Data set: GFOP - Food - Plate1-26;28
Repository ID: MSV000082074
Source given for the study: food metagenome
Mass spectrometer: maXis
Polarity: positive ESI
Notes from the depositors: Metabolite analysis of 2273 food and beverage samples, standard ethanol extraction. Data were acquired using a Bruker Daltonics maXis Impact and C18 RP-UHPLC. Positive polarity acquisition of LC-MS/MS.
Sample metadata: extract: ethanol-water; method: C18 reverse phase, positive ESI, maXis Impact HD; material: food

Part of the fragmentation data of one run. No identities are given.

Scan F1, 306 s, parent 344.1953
126.0515 (10), 128.0662 (9), 140.0677 (19), 142.0822 (14), 144.0621 (17), 154.0438 (5), 158.0741 (5), 168.0598 (7), 172.0553 (33), 173.0589 (7), 186.0689 (45), 196.1250 (11), 198.1424 (10), 228.1154 (55), 242.1305 (100), 243.1342 (12), 298.1923 (65), 299.1920 (7)

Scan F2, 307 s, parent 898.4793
136.0716 (64), 169.1279 (60), 183.1431 (34), 197.1221 (40), 231.1631 (82), 292.1190 (33), 441.2923 (33), 632.8238 (33), 668.3417 (75), 668.8414 (45), 741.8719 (69), 742.3737 (59), 798.4128 (100), 798.9135 (91), 799.4145 (45), 854.9521 (92), 855.4548 (91), 855.9557 (53)

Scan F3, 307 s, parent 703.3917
70.0653 (23), 86.0945 (82), 120.0767 (26), 136.0717 (100), 169.1275 (60), 181.0916 (24), 183.1432 (46), 185.1589 (37), 197.1208 (27), 199.1738 (62), 211.1376 (39), 227.1673 (63), 231.1630 (63), 258.1001 (25), 292.1197 (62), 310.2023 (18), 421.1594 (32), 647.3181 (39)

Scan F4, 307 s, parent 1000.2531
183.1438 (26), 323.1607 (50), 392.1803 (33), 395.2158 (34), 410.1899 (25), 526.2524 (37), 532.7467 (33), 533.2507 (27), 533.2892 (29), 582.2791 (23), 640.3447 (100), 641.3489 (36), 673.3157 (55), 825.4111 (27), 825.7447 (28), 826.0788 (24), 895.7862 (29), 896.1226 (21)

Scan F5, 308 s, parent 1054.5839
120.0775 (43), 136.0714 (71), 169.1281 (67), 197.1216 (75), 231.1624 (70), 244.1213 (59), 292.1195 (67), 310.2017 (63), 341.1705 (83), 421.1586 (60), 441.2920 (78), 647.3192 (52), 730.9289 (100), 731.4290 (89), 921.4793 (53), 921.8091 (68), 922.1425 (64), 1054.5831 (89)

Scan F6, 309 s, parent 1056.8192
136.0711 (81), 169.1280 (81), 185.1587 (43), 197.1220 (77), 213.1526 (48), 231.1625 (70), 258.0998 (40), 292.1190 (50), 310.2023 (73), 421.1581 (47), 441.2924 (74), 730.9279 (100), 731.4297 (86), 731.9319 (41), 921.4793 (70), 921.8099 (85), 922.1437 (69), 922.4805 (46)

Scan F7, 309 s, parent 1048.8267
120.0771 (46), 136.0711 (83), 169.1279 (96), 185.1588 (52), 197.1218 (88), 213.1533 (52), 231.1627 (84), 292.1195 (58), 310.2027 (83), 421.1570 (48), 441.2927 (89), 730.9273 (100), 731.4299 (80), 733.4125 (44), 910.8170 (48), 911.1520 (65), 911.4865 (51), 1043.0685 (45)

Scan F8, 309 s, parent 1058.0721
136.0712 (80), 169.1279 (82), 185.1589 (42), 197.1221 (76), 213.1525 (46), 231.1623 (75), 292.1192 (45), 310.2020 (72), 421.1578 (45), 441.2927 (76), 730.9279 (100), 731.4286 (83), 744.0663 (42), 921.4786 (71), 921.8091 (88), 922.1433 (67), 922.4808 (45), 985.5245 (49)

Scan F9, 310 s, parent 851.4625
86.0947 (40), 120.0771 (34), 136.0710 (42), 169.1281 (100), 183.1430 (31), 185.1589 (82), 197.1222 (54), 211.1369 (30), 213.1524 (48), 226.1105 (22), 231.1625 (70), 292.1194 (24), 310.2022 (26), 338.1235 (42), 409.1953 (41), 437.1887 (66), 441.2925 (45), 550.2687 (30)

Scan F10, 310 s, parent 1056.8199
136.0712 (90), 169.1279 (95), 185.1589 (48), 197.1220 (90), 213.1527 (54), 231.1627 (88), 292.1193 (51), 310.2021 (80), 421.1577 (53), 441.2925 (81), 730.9282 (100), 731.4294 (89), 921.4791 (72), 921.8090 (89), 922.1436 (76), 922.4807 (48), 985.0235 (52), 985.5225 (49)

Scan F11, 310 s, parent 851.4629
86.0943 (24), 136.0711 (20), 169.1280 (82), 183.1432 (31), 185.1586 (42), 197.1219 (36), 211.1370 (31), 213.1523 (24), 231.1625 (71), 310.2031 (19), 324.2170 (22), 338.1233 (54), 409.1942 (57), 437.1888 (100), 438.1912 (23), 441.2927 (49), 550.2696 (41), 607.2887 (19)

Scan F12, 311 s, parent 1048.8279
86.0951 (17), 120.0767 (20), 136.0702 (26), 169.1263 (24), 183.1436 (21), 197.1231 (27), 211.1368 (26), 229.1474 (100), 231.1623 (25), 310.2031 (20), 323.1614 (18), 340.1499 (19), 342.2258 (21), 441.2936 (19), 526.2521 (17), 673.3124 (18), 730.9268 (20), 875.4344 (17)

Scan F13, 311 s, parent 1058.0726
136.0712 (85), 169.1280 (86), 185.1585 (46), 197.1221 (83), 213.1525 (51), 231.1622 (81), 258.0995 (48), 292.1191 (53), 310.2023 (86), 421.1588 (54), 441.2925 (83), 730.9286 (100), 731.4294 (83), 744.0659 (48), 921.4796 (70), 921.8092 (85), 922.1443 (71), 985.5235 (47)

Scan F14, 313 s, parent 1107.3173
278.1400 (11), 296.1508 (15), 323.1615 (28), 367.2209 (11), 377.2051 (15), 392.1807 (24), 395.2163 (26), 410.1912 (19), 491.2446 (25), 509.2555 (13), 526.2532 (31), 533.2894 (13), 543.2962 (11), 640.3455 (100), 641.3497 (35), 673.3154 (25), 1038.5393 (15), 1038.8724 (13)

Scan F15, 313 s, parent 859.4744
86.0943 (55), 120.0771 (81), 136.0713 (71), 169.1281 (96), 183.1426 (100), 185.1582 (66), 197.1223 (69), 211.1365 (53), 213.1516 (44), 226.1488 (52), 231.1606 (52), 244.1203 (61), 323.1617 (64), 395.2187 (54), 526.2493 (54), 666.8056 (57), 667.3047 (48), 673.3134 (85)

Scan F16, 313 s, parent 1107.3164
278.1414 (12), 296.1513 (15), 323.1610 (32), 367.2226 (12), 377.2058 (15), 392.1799 (24), 395.2161 (29), 410.1903 (21), 491.2468 (26), 509.2559 (11), 526.2531 (31), 533.2900 (15), 543.2942 (14), 640.3470 (100), 641.3484 (38), 673.3173 (25), 1038.5385 (14), 1038.8739 (13)

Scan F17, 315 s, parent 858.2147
86.0942 (47), 101.0677 (43), 120.0768 (84), 136.0715 (89), 143.1131 (56), 169.1281 (65), 183.1435 (75), 197.1219 (42), 231.1632 (99), 292.1196 (49), 467.7430 (60), 503.2630 (75), 588.3109 (100), 588.8115 (47), 661.8417 (46), 666.8082 (49), 718.3808 (42), 766.3962 (42)

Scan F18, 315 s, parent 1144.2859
441.2929 (64), 503.2599 (35), 588.3116 (100), 588.8141 (57), 661.8423 (82), 662.3452 (47), 718.3832 (90), 718.8849 (64), 730.9294 (60), 731.4318 (53), 766.3969 (66), 774.9214 (64), 775.4259 (53), 984.9987 (66), 985.5015 (72), 986.0016 (43), 1094.6359 (33), 1144.2855 (34)

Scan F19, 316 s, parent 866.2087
86.0941 (34), 136.0712 (44), 143.1135 (76), 171.1077 (41), 231.1624 (100), 292.1207 (43), 441.2929 (35), 483.7289 (63), 484.2302 (38), 519.2458 (89), 519.7475 (40), 568.7769 (36), 592.7787 (35), 604.2958 (84), 604.7969 (56), 677.8267 (47), 678.3276 (35), 734.3690 (41)

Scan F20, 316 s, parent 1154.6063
441.2933 (77), 519.2464 (51), 604.2953 (100), 604.7974 (62), 677.8279 (76), 678.3312 (57), 730.9300 (84), 731.4296 (69), 734.3685 (95), 734.8717 (72), 790.9072 (61), 791.4091 (68), 1000.9845 (87), 1001.4860 (98), 1001.9830 (56), 1151.6532 (84), 1152.6608 (60), 1154.6072 (56)

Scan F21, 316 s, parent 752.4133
86.0944 (36), 120.0771 (33), 136.0710 (23), 169.1281 (18), 183.1434 (21), 211.1370 (15), 231.1627 (71), 233.1571 (64), 258.0998 (17), 261.1512 (100), 262.1543 (19), 292.1198 (28), 374.2318 (48), 405.1995 (15), 421.1577 (18), 441.2933 (14), 537.2888 (13), 711.3694 (19)

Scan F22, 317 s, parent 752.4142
86.0948 (31), 120.0773 (30), 136.0719 (21), 169.1281 (15), 183.1437 (19), 211.1381 (13), 231.1628 (75), 233.1574 (64), 249.1513 (13), 258.1001 (18), 261.1512 (100), 262.1548 (17), 292.1201 (24), 374.2316 (49), 405.2028 (17), 421.1580 (20), 665.3434 (13), 711.3713 (17)

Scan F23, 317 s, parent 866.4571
120.0776 (40), 136.0711 (55), 143.1133 (78), 169.1284 (50), 171.1075 (40), 231.1626 (99), 292.1201 (44), 483.7294 (84), 484.2311 (42), 519.2463 (100), 519.7479 (51), 604.2963 (100), 604.7990 (57), 649.3179 (40), 677.8298 (48), 678.3295 (39), 734.3686 (43), 734.8701 (40)

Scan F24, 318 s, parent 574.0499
70.0639 (9), 84.0423 (15), 86.0957 (18), 102.0515 (13), 120.0769 (100), 136.0715 (64), 169.1291 (20), 181.0924 (9), 199.1728 (8), 227.1697 (7), 231.1603 (8), 233.1571 (58), 234.1602 (9), 249.1518 (19), 258.1042 (9), 261.1518 (72), 374.2307 (21), 500.2700 (7)

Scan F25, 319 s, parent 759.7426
86.0941 (56), 101.0682 (18), 120.0773 (68), 136.0707 (41), 169.1302 (24), 183.1431 (29), 211.1380 (24), 215.1339 (17), 229.1460 (32), 231.1625 (81), 233.1573 (100), 234.1624 (20), 258.0987 (20), 261.1498 (95), 262.1554 (17), 374.2318 (29), 441.2911 (17), 711.3665 (18)

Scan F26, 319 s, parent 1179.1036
201.1173 (26), 296.1529 (29), 323.1626 (57), 377.2062 (25), 392.1815 (51), 395.2175 (53), 410.1905 (42), 491.2440 (54), 509.2549 (36), 526.2535 (59), 533.2911 (40), 622.3350 (37), 673.3143 (56), 840.4562 (100), 841.4598 (42), 1067.5488 (49), 1067.8816 (34), 1068.2233 (26)

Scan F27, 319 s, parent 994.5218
120.0775 (54), 136.0720 (42), 183.1436 (76), 231.1635 (35), 296.1517 (37), 323.1620 (53), 395.2178 (45), 526.2549 (38), 573.8114 (53), 673.3158 (42), 678.8766 (38), 751.7120 (40), 752.0445 (62), 752.3804 (37), 859.0942 (66), 859.4299 (100), 859.7625 (82), 929.4713 (43)

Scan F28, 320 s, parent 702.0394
120.0769 (59), 166.0810 (38), 185.1604 (46), 199.1023 (52), 213.1537 (25), 217.1282 (39), 227.0958 (100), 245.1210 (28), 265.1461 (29), 326.1624 (37), 471.2087 (29), 476.7704 (27), 491.2353 (33), 492.2354 (18), 550.3027 (38), 550.7970 (19), 599.8352 (32), 649.3621 (17)

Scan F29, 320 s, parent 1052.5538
199.1009 (10), 217.1274 (10), 227.0951 (45), 245.1204 (13), 265.1472 (13), 298.1678 (9), 326.1609 (49), 327.1657 (11), 471.2083 (19), 491.2356 (100), 492.2390 (29), 570.2744 (16), 641.3102 (10), 735.3488 (60), 736.3496 (27), 806.3839 (40), 807.3871 (19), 1052.5524 (9)

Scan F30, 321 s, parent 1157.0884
278.1425 (14), 296.1523 (20), 323.1625 (42), 377.2078 (22), 392.1787 (29), 395.2169 (34), 410.1908 (28), 491.2463 (37), 509.2571 (18), 526.2537 (42), 527.2572 (15), 533.2906 (18), 640.3466 (100), 641.3498 (27), 673.3171 (26), 674.3208 (15), 840.4568 (35), 841.4573 (16)
